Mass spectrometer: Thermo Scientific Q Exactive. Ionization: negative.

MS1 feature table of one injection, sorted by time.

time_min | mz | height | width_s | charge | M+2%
11.15 | 216.900 | 7.8e4 | 7 | - | -
11.18 | 202.048 | 2.7e5 | 39 | 1 | -
11.18 | 361.141 | 1.3e5 | 13 | 1 | -
11.18 | 77.015 | 1.2e5 | 20 | - | -
11.18 | 216.043 | 6.6e4 | 12 | - | -
11.18 | 278.043 | 6.1e4 | 30 | - | -
11.18 | 441.081 | 5.4e4 | 16 | - | -
11.18 | 586.178 | 5.1e4 | 12 | - | -
11.18 | 435.064 | 4.3e4 | 17 | - | -
11.20 | 163.040 | 4.2e5 | 27 | 1 | -
11.20 | 338.056 | 3.7e5 | 23 | 1 | -
11.20 | 119.050 | 3.0e5 | 29 | 1 | -
11.20 | 93.034 | 2.3e5 | 36 | - | -
11.20 | 405.104 | 1.6e5 | 17 | 1 | -
11.20 | 181.064 | 1.3e5 | 17 | - | -
11.20 | 276.054 | 9.8e4 | 19 | - | -
11.20 | 459.108 | 8.8e4 | 17 | 1 | -
11.20 | 217.104 | 8.3e4 | 28 | - | -
11.20 | 399.096 | 6.5e4 | 12 | - | -
11.20 | 580.161 | 6.3e4 | 13 | - | -
11.20 | 399.087 | 4.8e4 | 20 | - | -
11.20 | 541.111 | 4.6e4 | 17 | - | -
11.20 | 481.090 | 4.6e4 | 17 | - | -
11.20 | 356.029 | 4.1e4 | 16 | - | -
11.20 | 443.131 | 4.0e4 | 19 | - | -
11.23 | 148.970 | 5.3e4 | 30 | - | -
11.23 | 127.040 | 4.4e4 | 75 | - | -
11.25 | 130.040 | 7.7e4 | 7 | - | -
11.27 | 322.078 | 1.4e5 | 23 | 1 | -
11.27 | 344.073 | 9.8e4 | 36 | - | -
11.27 | 236.024 | 9.5e4 | 26 | - | -
11.27 | 221.104 | 6.0e4 | 78 | - | -
11.27 | 202.987 | 5.1e4 | 39 | - | -
11.27 | 404.081 | 4.3e4 | 20 | - | -
11.30 | 420.059 | 1.0e5 | 24 | - | -
11.30 | 283.029 | 1.0e5 | 45 | - | -
11.30 | 263.073 | 9.2e4 | 31 | - | -
11.30 | 203.030 | 6.2e4 | 42 | - | -
11.32 | 359.015 | 7.5e4 | 36 | - | -
11.32 | 314.946 | 6.4e4 | 29 | - | -
11.32 | 147.023 | 4.9e4 | 23 | - | -
11.32 | 236.971 | 4.8e4 | 45 | - | -
11.32 | 314.011 | 4.1e4 | 23 | - | -
11.35 | 220.996 | 2.0e5 | 44 | - | -
11.35 | 278.035 | 1.6e5 | 26 | 1 | -
11.35 | 141.071 | 1.2e5 | 13 | - | -
11.35 | 374.992 | 1.1e5 | 16 | - | -
11.35 | 223.020 | 1.0e5 | 65 | - | -
11.35 | 217.106 | 9.6e4 | 20 | - | -
11.35 | 193.911 | 5.0e4 | 105 | - | -
11.35 | 115.004 | 4.9e4 | 20 | - | -
11.37 | 299.006 | 2.1e5 | 41 | 1 | -
11.37 | 236.992 | 7.8e4 | 45 | - | -
11.39 | 202.026 | 3.9e5 | 44 | - | -
11.39 | 234.976 | 1.3e5 | 44 | - | -
11.44 | 88.004 | 1.2e5 | 14 | - | -
11.44 | 162.019 | 4.7e4 | 53 | - | -
11.44 | 171.020 | 4.2e4 | 112 | - | -
11.44 | 128.045 | 4.1e4 | 105 | - | -
11.46 | 179.990 | 2.9e5 | 19 | - | -
11.46 | 132.982 | 2.7e5 | 16 | - | -
11.46 | 146.046 | 2.5e5 | 7 | - | -
11.46 | 134.061 | 1.4e5 | 8 | - | -
11.46 | 90.971 | 1.3e5 | 10 | - | -
11.46 | 380.163 | 1.1e5 | 7 | - | -
11.46 | 383.138 | 7.0e4 | 6 | - | -
11.46 | 122.024 | 6.1e4 | 68 | - | -
11.46 | 426.073 | 6.0e4 | 6 | - | -
11.46 | 215.129 | 5.9e4 | 9 | - | -
11.46 | 130.051 | 5.9e4 | 10 | - | -
11.46 | 181.014 | 5.0e4 | 6 | - | -
11.49 | 254.170 | 3.7e5 | 8 | - | -
11.49 | 281.039 | 2.2e5 | 8 | - | -
11.49 | 258.083 | 1.7e5 | 18 | - | -
11.49 | 111.020 | 1.7e5 | 144 | - | -
11.49 | 108.022 | 1.3e5 | 7 | - | -
11.49 | 360.153 | 1.2e5 | 8 | - | -
11.49 | 263.016 | 1.2e5 | 7 | - | -
11.49 | 182.057 | 1.1e5 | 7 | - | -
11.49 | 156.121 | 1.0e5 | 6 | - | -
11.49 | 132.030 | 1.0e5 | 6 | - | -
11.49 | 223.025 | 8.9e4 | 6 | - | -
11.49 | 112.937 | 8.4e4 | 8 | - | -
11.49 | 501.216 | 8.2e4 | 8 | - | -
11.49 | 137.024 | 7.9e4 | 115 | - | -
11.49 | 201.113 | 7.8e4 | 8 | - | -
11.49 | 109.029 | 7.8e4 | 11 | - | -
11.49 | 136.007 | 7.2e4 | 7 | - | -
11.49 | 237.091 | 6.7e4 | 7 | - | -
11.49 | 141.030 | 5.3e4 | 10 | - | -
11.49 | 432.084 | 5.2e4 | 11 | - | -
11.49 | 173.082 | 5.0e4 | 14 | - | -
11.49 | 199.097 | 4.8e4 | 10 | - | -
11.49 | 152.071 | 4.7e4 | 10 | - | -
11.49 | 284.947 | 4.3e4 | 6 | - | -
11.51 | 420.105 | 4.2e5 | 8 | - | -
11.51 | 199.055 | 2.6e5 | 27 | - | -
11.51 | 126.019 | 2.5e5 | 8 | - | -
11.51 | 221.951 | 2.4e5 | 10 | - | -
11.51 | 334.137 | 2.3e5 | 8 | - | -
11.51 | 179.989 | 2.0e5 | 14 | - | -
11.51 | 232.038 | 1.8e5 | 8 | - | -
11.51 | 180.142 | 1.7e5 | 10 | - | -
11.51 | 313.119 | 1.3e5 | 10 | - | -
11.51 | 208.985 | 1.2e5 | 7 | - | -
11.51 | 94.030 | 1.1e5 | 10 | - | -
11.51 | 200.968 | 9.0e4 | 7 | - | -
11.51 | 182.009 | 8.0e4 | 10 | - | -
11.51 | 560.165 | 7.2e4 | 7 | - | -
11.51 | 136.040 | 6.8e4 | 44 | - | -
11.51 | 336.134 | 6.5e4 | 7 | - | -
11.51 | 96.960 | 5.8e4 | 8 | - | -
11.51 | 170.082 | 5.8e4 | 28 | - | -
11.51 | 82.030 | 5.8e4 | 15 | - | -
11.51 | 425.007 | 5.8e4 | 7 | - | -
11.51 | 154.965 | 5.7e4 | 6 | - | -
11.51 | 399.117 | 5.6e4 | 6 | - | -
11.51 | 129.019 | 5.5e4 | 20 | - | -
11.51 | 221.066 | 5.1e4 | 7 | - | -
11.51 | 111.009 | 4.2e4 | 23 | - | -
11.51 | 194.046 | 4.0e4 | 7 | - | -
11.53 | 135.045 | 2.3e5 | 63 | - | -
11.53 | 232.050 | 1.7e5 | 17 | - | -
11.53 | 108.029 | 1.1e5 | 10 | - | -
11.53 | 292.034 | 9.3e4 | 13 | - | -
11.53 | 148.040 | 9.2e4 | 27 | - | -
11.53 | 103.957 | 7.7e4 | 20 | - | -
11.53 | 235.181 | 7.2e4 | 20 | - | -
11.53 | 183.974 | 7.0e4 | 7 | - | -
11.53 | 354.086 | 4.7e4 | 8 | - | -
11.53 | 297.145 | 4.7e4 | 7 | - | -
11.53 | 81.046 | 4.5e4 | 6 | - | -
11.53 | 132.045 | 4.5e4 | 28 | - | -
11.53 | 125.035 | 3.9e4 | 18 | - | -
11.56 | 76.970 | 2.2e5 | 27 | - | -
11.56 | 281.108 | 1.8e5 | 13 | - | -
11.56 | 393.086 | 1.8e5 | 11 | - | -
11.56 | 315.113 | 1.3e5 | 8 | - | -
11.56 | 103.004 | 1.3e5 | 17 | - | -
11.56 | 356.171 | 1.1e5 | 21 | - | -
11.56 | 215.837 | 1.1e5 | 21 | - | -
11.56 | 236.096 | 1.1e5 | 11 | - | -
11.56 | 190.039 | 9.8e4 | 18 | - | -
11.56 | 534.151 | 9.6e4 | 8 | - | -
11.56 | 200.054 | 9.5e4 | 14 | - | -
11.56 | 100.933 | 9.3e4 | 10 | - | -
11.56 | 395.083 | 8.4e4 | 6 | - | -
11.56 | 221.800 | 7.6e4 | 14 | - | -
11.56 | 379.091 | 6.8e4 | 10 | - | -
11.56 | 80.917 | 6.5e4 | 14 | - | -
11.56 | 223.798 | 6.1e4 | 13 | - | -
11.56 | 425.123 | 6.0e4 | 21 | - | -
11.56 | 205.004 | 6.0e4 | 11 | - | -
11.56 | 123.858 | 5.7e4 | 15 | - | -
11.56 | 171.041 | 5.7e4 | 6 | - | -
11.56 | 225.796 | 5.7e4 | 11 | - | -
11.56 | 289.108 | 4.8e4 | 11 | - | -
11.56 | 463.107 | 4.8e4 | 6 | - | -
11.56 | 442.086 | 4.6e4 | 10 | - | -
11.56 | 294.029 | 4.3e4 | 13 | - | -
11.56 | 144.111 | 3.9e4 | 108 | - | -
11.58 | 379.112 | 3.0e5 | 8 | - | -
11.58 | 274.061 | 2.9e5 | 15 | 1 | -
11.58 | 211.000 | 2.0e5 | 43 | - | -
11.58 | 222.015 | 2.0e5 | 33 | - | -
11.58 | 233.150 | 1.9e5 | 8 | - | -
11.58 | 135.895 | 1.9e5 | 27 | - | -
11.58 | 254.106 | 1.7e5 | 11 | - | -
11.58 | 166.983 | 1.7e5 | 38 | - | -
11.58 | 212.835 | 1.4e5 | 13 | - | -
11.58 | 256.236 | 1.1e5 | 20 | - | -
11.58 | 192.061 | 1.1e5 | 7 | - | -
11.58 | 221.155 | 9.7e4 | 18 | - | -
11.58 | 155.082 | 9.2e4 | 11 | - | -
11.58 | 214.049 | 9.2e4 | 13 | - | -
11.58 | 120.016 | 9.2e4 | 23 | - | -
11.58 | 319.127 | 9.0e4 | 13 | - | -
11.58 | 398.124 | 9.0e4 | 15 | - | -
11.58 | 247.990 | 9.0e4 | 26 | - | -
11.58 | 95.980 | 8.5e4 | 30 | - | -
11.58 | 349.092 | 8.2e4 | 8 | - | -
11.58 | 173.004 | 7.5e4 | 18 | - | -
11.58 | 137.892 | 7.5e4 | 26 | - | -
11.58 | 331.119 | 7.2e4 | 13 | - | -
11.58 | 164.035 | 7.2e4 | 27 | - | -
11.58 | 225.051 | 6.9e4 | 15 | - | -
11.58 | 327.181 | 6.8e4 | 13 | - | -
11.58 | 217.836 | 6.6e4 | 20 | - | -
11.58 | 415.068 | 6.5e4 | 11 | - | -
11.58 | 121.014 | 6.4e4 | 23 | - | -
11.58 | 352.093 | 6.3e4 | 7 | - | -
11.58 | 220.971 | 6.1e4 | 14 | - | -
11.58 | 215.033 | 5.8e4 | 13 | - | -
11.58 | 284.267 | 5.3e4 | 24 | - | -
11.58 | 260.007 | 5.3e4 | 18 | - | -
11.58 | 315.141 | 5.1e4 | 8 | - | -
11.58 | 236.064 | 4.3e4 | 31 | - | -
11.58 | 203.869 | 4.1e4 | 13 | - | -
11.58 | 99.045 | 4.0e4 | 13 | - | -
11.60 | 156.064 | 2.5e5 | 11 | - | -
